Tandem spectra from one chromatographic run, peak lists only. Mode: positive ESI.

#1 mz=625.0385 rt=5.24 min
477.9898;42
540.0059;111
558.0170;38
622.0291;999
623.0320;173

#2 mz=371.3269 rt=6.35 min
58.9638;60
268.2615;999
269.2668;187
324.3275;50

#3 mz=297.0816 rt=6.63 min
73.0482;66
225.0438;402
226.0436;144
248.9866;100
265.0176;358
266.0220;152
266.9985;596
268.0015;189
269.0039;108
281.0526;225
282.0489;106
283.0285;999
284.0320;234
285.0281;195

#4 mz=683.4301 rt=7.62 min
683.2817;49
683.4340;999

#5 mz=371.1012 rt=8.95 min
73.0480;109
167.0568;124
266.9995;292
267.9977;110
268.9785;248
281.0483;121
283.0308;127
285.0094;999
286.0097;210
287.0083;159
299.0623;492
300.0596;111
303.0151;105
368.4220;123

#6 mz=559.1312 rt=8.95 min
223.0637;111
224.0639;58
225.0485;96
227.0399;50
285.0092;59
287.0065;68
299.0598;76
300.0627;75
301.0587;116
355.0695;55
356.0693;64
357.0672;149
358.0670;56
559.1309;999

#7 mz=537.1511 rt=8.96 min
223.0634;597
224.0639;122
225.0420;374
266.9958;153
281.0478;109
285.0100;634
286.0080;129
299.0607;574
300.0608;152
301.0602;95
355.0687;999
356.0701;289
357.0674;199
371.1009;181

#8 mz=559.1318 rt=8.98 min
223.0630;176
224.0647;72
225.0530;131
227.0432;73
285.0103;43
287.0055;92
299.0643;108
300.0631;96
301.0574;124
355.0703;47
356.0735;39
357.0697;290
358.0687;91
559.1306;999

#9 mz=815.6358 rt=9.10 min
184.0729;999
185.0760;41
421.2344;103
815.6362;47

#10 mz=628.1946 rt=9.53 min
223.0630;502
224.0638;105
225.0436;224
281.0503;110
285.0092;369
286.0095;89
299.0618;487
300.0620;136
355.0698;999
356.0695;327
357.0669;192
359.0276;268
371.1010;195
429.0897;84

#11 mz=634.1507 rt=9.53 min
223.0641;70
224.0620;55
225.0568;43
299.0634;40
300.0612;43
301.0587;51
355.0692;38
356.0731;66
357.0660;125
358.0675;83
359.0658;40
361.0275;33
374.1005;30
634.1511;999

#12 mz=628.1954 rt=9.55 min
223.0630;647
224.0641;110
225.0439;254
281.0511;105
285.0096;449
286.0083;86
299.0612;556
300.0617;153
301.0585;85
355.0699;999
356.0716;340
357.0668;127
359.0300;226
371.1020;181

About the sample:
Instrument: maXis
Run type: blank
Method: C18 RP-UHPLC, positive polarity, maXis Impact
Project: GFOP - Food - Plate18 fermentedLQ
MassIVE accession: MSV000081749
